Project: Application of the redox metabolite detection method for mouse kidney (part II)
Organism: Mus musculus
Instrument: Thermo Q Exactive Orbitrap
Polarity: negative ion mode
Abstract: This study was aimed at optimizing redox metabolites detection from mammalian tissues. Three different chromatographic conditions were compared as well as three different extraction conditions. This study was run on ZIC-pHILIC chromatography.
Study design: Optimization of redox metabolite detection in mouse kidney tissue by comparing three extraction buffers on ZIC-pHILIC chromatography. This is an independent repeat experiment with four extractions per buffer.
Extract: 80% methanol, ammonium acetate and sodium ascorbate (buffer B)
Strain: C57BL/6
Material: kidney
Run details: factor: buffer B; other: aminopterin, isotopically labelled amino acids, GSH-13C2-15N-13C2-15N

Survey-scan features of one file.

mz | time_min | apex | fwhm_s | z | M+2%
586.703 | 20.14 | 1.4e5 | 7 | - | -
344.824 | 20.14 | 1.3e5 | 10 | - | -
520.730 | 20.14 | 1.1e5 | 11 | - | -
384.816 | 20.14 | 7.7e4 | 12 | - | -
262.878 | 20.16 | 1.4e5 | 12 | - | -
504.756 | 20.17 | 1.1e5 | 10 | 1 | 56
564.722 | 20.17 | 7.1e4 | 9 | - | -
602.676 | 20.19 | 1.3e5 | 9 | - | -
398.792 | 20.19 | 3.8e5 | 11 | 1 | 25
480.738 | 20.19 | 3.4e5 | 9 | 1 | 30
140.940 | 20.19 | 2.1e5 | 22 | - | -
536.704 | 20.19 | 1.0e5 | 12 | - | -
109.041 | 20.19 | 8.8e4 | 7 | - | -
740.590 | 20.19 | 7.3e4 | 6 | - | -
115.076 | 20.22 | 4.6e5 | 121 | - | -
580.695 | 20.22 | 1.2e5 | 10 | - | -
298.877 | 20.22 | 7.3e4 | 13 | - | -
618.652 | 20.24 | 1.5e5 | 12 | - | -
458.757 | 20.24 | 1.1e5 | 12 | - | -
185.155 | 20.24 | 8.5e4 | 42 | - | -
112.986 | 20.27 | 7.0e4 | 12 | - | -
116.929 | 20.32 | 3.5e5 | 7 | - | -
74.968 | 20.34 | 3.8e5 | 15 | - | -
95.986 | 20.37 | 2.3e5 | 42 | - | -
139.976 | 20.37 | 2.1e5 | 40 | - | -
598.667 | 20.37 | 7.5e4 | 44 | - | -
872.498 | 20.39 | 8.9e4 | 9 | - | -
752.557 | 20.42 | 7.7e4 | 6 | - | -
137.036 | 20.42 | 7.0e4 | 6 | - | -
874.495 | 20.44 | 7.1e4 | 16 | - | -
568.653 | 20.47 | 8.5e4 | 31 | - | -
338.816 | 20.49 | 4.4e5 | 27 | - | -
298.862 | 20.49 | 3.4e5 | 28 | - | -
612.644 | 20.49 | 2.2e5 | 31 | 1 | -
432.738 | 20.49 | 1.8e5 | 33 | - | -
596.669 | 20.49 | 1.5e5 | 43 | - | -
240.857 | 20.49 | 1.2e5 | 22 | - | -
574.687 | 20.49 | 1.1e5 | 21 | - | -
774.538 | 20.49 | 8.1e4 | 13 | - | -
436.774 | 20.51 | 4.5e5 | 32 | 1 | 45
376.772 | 20.51 | 3.7e5 | 30 | 1 | 16
634.626 | 20.51 | 1.6e5 | 42 | - | -
536.730 | 20.51 | 1.2e5 | 33 | - | -
398.818 | 20.51 | 1.0e5 | 20 | - | -
162.948 | 20.52 | 6.6e5 | 42 | - | -
172.926 | 20.52 | 5.7e5 | 36 | - | -
74.968 | 20.52 | 5.2e5 | 30 | - | -
260.906 | 20.52 | 4.7e5 | 32 | - | -
218.914 | 20.52 | 1.6e5 | 36 | - | -
476.728 | 20.52 | 1.4e5 | 24 | - | -
552.677 | 20.52 | 1.2e5 | 21 | - | -
162.953 | 20.52 | 1.1e5 | 43 | - | -
636.624 | 20.52 | 1.1e5 | 27 | - | -
256.870 | 20.52 | 8.5e4 | 6 | - | -
928.425 | 20.52 | 7.6e4 | 9 | - | -
788.515 | 20.52 | 6.9e4 | 25 | - | -
474.730 | 20.54 | 2.5e5 | 33 | - | -
174.924 | 20.54 | 1.1e5 | 37 | - | -
514.684 | 20.57 | 2.5e5 | 30 | - | -
118.964 | 20.57 | 2.1e5 | 40 | - | -
392.785 | 20.57 | 8.0e4 | 30 | - | -
888.471 | 20.57 | 7.3e4 | 13 | - | -
614.642 | 20.59 | 1.3e5 | 30 | - | -
161.953 | 20.59 | 2.2e5 | 42 | - | -
652.597 | 20.59 | 1.1e5 | 24 | - | -
890.469 | 20.59 | 8.5e4 | 21 | - | -
734.583 | 20.59 | 8.5e4 | 40 | - | -
262.904 | 20.59 | 7.5e4 | 13 | - | -
570.651 | 20.59 | 7.2e4 | 13 | - | -
200.903 | 20.62 | 4.9e5 | 33 | - | -
254.872 | 20.62 | 2.2e5 | 34 | - | -
116.964 | 20.62 | 1.5e5 | 10 | - | -
297.047 | 20.62 | 8.5e4 | 3 | - | -
674.646 | 20.62 | 7.7e4 | 22 | - | -
538.728 | 20.62 | 7.0e4 | 24 | - | -
430.740 | 20.64 | 4.7e5 | 31 | 1 | -
512.685 | 20.64 | 4.5e5 | 30 | 1 | -
116.955 | 20.64 | 1.5e5 | 6 | - | -
712.602 | 20.64 | 9.6e4 | 25 | - | -
752.557 | 20.64 | 7.7e4 | 19 | - | -
750.559 | 20.67 | 9.6e4 | 18 | - | -
650.599 | 20.69 | 1.7e5 | 27 | - | -
300.860 | 20.69 | 8.4e4 | 12 | - | -
714.600 | 20.69 | 7.7e4 | 15 | - | -
912.450 | 20.69 | 7.1e4 | 12 | - | -
116.964 | 20.74 | 1.4e5 | 10 | - | -
772.540 | 20.79 | 7.0e4 | 15 | - | -
116.929 | 20.94 | 4.8e5 | 9 | - | -
